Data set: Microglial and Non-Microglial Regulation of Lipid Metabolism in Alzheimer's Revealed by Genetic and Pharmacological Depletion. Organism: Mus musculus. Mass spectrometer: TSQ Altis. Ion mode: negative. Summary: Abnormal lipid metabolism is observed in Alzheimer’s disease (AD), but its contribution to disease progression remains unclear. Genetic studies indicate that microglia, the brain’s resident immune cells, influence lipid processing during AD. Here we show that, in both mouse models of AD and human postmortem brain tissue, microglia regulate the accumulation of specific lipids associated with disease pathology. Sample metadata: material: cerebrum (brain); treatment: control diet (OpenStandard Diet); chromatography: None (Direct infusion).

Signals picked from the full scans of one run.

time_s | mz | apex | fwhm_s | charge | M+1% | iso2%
33 | 640.5 | 6.4e4 | 6 | - | - | -
33 | 960.7 | 6.2e4 | 3 | - | - | -
33 | 740.9 | 6.1e4 | 11 | - | - | -
33 | 956.8 | 5.7e4 | 11 | - | - | -
33 | 989.0 | 5.3e4 | 7 | - | - | -
33 | 940.6 | 4.7e4 | 7 | - | - | -
34 | 771.9 | 9.7e4 | 11 | - | - | -
34 | 778.3 | 9.4e4 | 11 | - | - | -
34 | 810.5 | 8.8e4 | 26 | - | - | -
34 | 702.0 | 7.1e4 | 14 | - | - | -
34 | 933.6 | 6.5e4 | 10 | 1 | 72 | -
34 | 842.1 | 6.4e4 | 10 | - | - | -
34 | 882.0 | 6.3e4 | 7 | - | - | -
34 | 861.9 | 6.0e4 | 17 | - | - | -
34 | 904.4 | 5.9e4 | 8 | - | - | -
34 | 991.0 | 5.3e4 | 6 | - | - | -
34 | 744.5 | 1.1e5 | 14 | - | - | -
34 | 673.5 | 8.7e4 | 24 | - | - | -
34 | 879.3 | 7.3e4 | 7 | - | - | -
34 | 815.1 | 7.2e4 | 8 | - | - | -
34 | 611.2 | 7.0e4 | 13 | - | - | -
34 | 714.1 | 6.9e4 | 13 | - | - | -
34 | 639.5 | 6.4e4 | 10 | - | - | -
34 | 757.3 | 6.1e4 | 21 | - | - | -
34 | 905.6 | 5.6e4 | 6 | - | - | -
34 | 807.7 | 5.5e4 | 14 | - | - | -
34 | 901.0 | 5.1e4 | 18 | - | - | -
34 | 995.5 | 3.8e4 | 14 | - | - | -
35 | 748.7 | 1.1e5 | 12 | - | - | -
35 | 676.8 | 8.5e4 | 18 | - | - | -
35 | 707.9 | 8.5e4 | 3 | - | - | -
35 | 660.6 | 7.6e4 | 14 | - | - | -
35 | 777.5 | 7.4e4 | 14 | - | - | -
35 | 844.9 | 7.3e4 | 6 | - | - | -
35 | 732.0 | 6.6e4 | 18 | - | - | -
35 | 712.8 | 6.6e4 | 13 | - | - | -
35 | 781.7 | 5.9e4 | 11 | - | - | -
35 | 970.2 | 5.3e4 | 8 | - | - | -
35 | 895.5 | 5.2e4 | 21 | - | - | -
35 | 951.2 | 5.0e4 | 20 | - | - | -
35 | 725.4 | 5.0e4 | 6 | - | - | -
35 | 982.3 | 4.7e4 | 3 | - | - | -
35 | 852.0 | 4.7e4 | 6 | - | - | -
35 | 978.2 | 4.5e4 | 11 | - | - | -
35 | 858.1 | 3.7e4 | 9 | - | - | -
36 | 716.1 | 7.7e4 | 10 | - | - | -
36 | 653.9 | 7.5e4 | 16 | - | - | -
36 | 694.9 | 7.4e4 | 18 | - | - | -
36 | 683.7 | 7.2e4 | 14 | - | - | -
36 | 796.1 | 7.1e4 | 10 | - | - | -
36 | 944.6 | 6.2e4 | 30 | - | - | -
36 | 814.0 | 5.6e4 | 6 | - | - | -
36 | 953.0 | 5.2e4 | 9 | - | - | -
36 | 854.9 | 5.2e4 | 10 | - | - | -
36 | 966.0 | 3.6e4 | 11 | - | - | -
37 | 888.6 | 1.0e5 | 45 | - | - | -
37 | 643.4 | 7.9e4 | 16 | - | - | -
37 | 641.0 | 7.5e4 | 35 | - | - | -
37 | 717.1 | 7.4e4 | 14 | - | - | -
37 | 652.0 | 7.4e4 | 32 | - | - | -
37 | 734.5 | 7.3e4 | 14 | - | - | -
37 | 961.3 | 7.2e4 | 9 | - | - | -
37 | 817.5 | 6.5e4 | 46 | - | - | -
37 | 733.5 | 6.4e4 | 6 | - | - | -
37 | 938.3 | 6.3e4 | 8 | - | - | -
37 | 666.2 | 5.7e4 | 9 | - | - | -
37 | 830.3 | 4.2e4 | 5 | - | - | -
37 | 965.2 | 3.2e4 | 14 | - | - | -
38 | 628.1 | 6.6e4 | 21 | - | - | -
38 | 904.0 | 5.9e4 | 14 | - | - | -
38 | 691.5 | 5.9e4 | 17 | - | - | -
38 | 986.6 | 5.5e4 | 16 | - | - | -
38 | 717.5 | 5.3e4 | 4 | - | - | -
38 | 981.0 | 5.2e4 | 6 | - | - | -
38 | 871.2 | 4.2e4 | 6 | - | - | -
38 | 900.6 | 3.3e4 | 6 | - | - | -
38 | 710.2 | 8.7e4 | 14 | - | - | -
38 | 698.6 | 7.8e4 | 14 | - | - | -
38 | 749.1 | 7.4e4 | 5 | - | - | -
38 | 884.1 | 7.3e4 | 6 | - | - | -
38 | 701.5 | 7.2e4 | 14 | - | - | -
38 | 614.4 | 6.9e4 | 22 | - | - | -
38 | 763.0 | 6.4e4 | 4 | - | - | -
38 | 646.6 | 6.2e4 | 8 | - | - | -
38 | 662.7 | 6.2e4 | 7 | - | - | -
38 | 804.8 | 6.0e4 | 6 | - | - | -
38 | 909.8 | 5.9e4 | 6 | - | - | -
38 | 712.3 | 5.7e4 | 6 | - | - | -
38 | 931.2 | 5.6e4 | 13 | - | - | -
38 | 994.9 | 5.4e4 | 8 | 1 | 83 | -
38 | 942.4 | 5.4e4 | 14 | - | - | -
38 | 980.1 | 4.8e4 | 13 | - | - | -
38 | 801.1 | 4.6e4 | 9 | - | - | -
39 | 924.8 | 8.0e4 | 6 | - | - | -
39 | 658.4 | 7.6e4 | 22 | - | - | -
39 | 615.3 | 7.4e4 | 4 | - | - | -
39 | 645.9 | 6.7e4 | 13 | - | - | -
39 | 921.5 | 6.2e4 | 13 | - | - | -
39 | 637.5 | 6.0e4 | 14 | - | - | -
39 | 923.8 | 5.6e4 | 10 | - | - | -
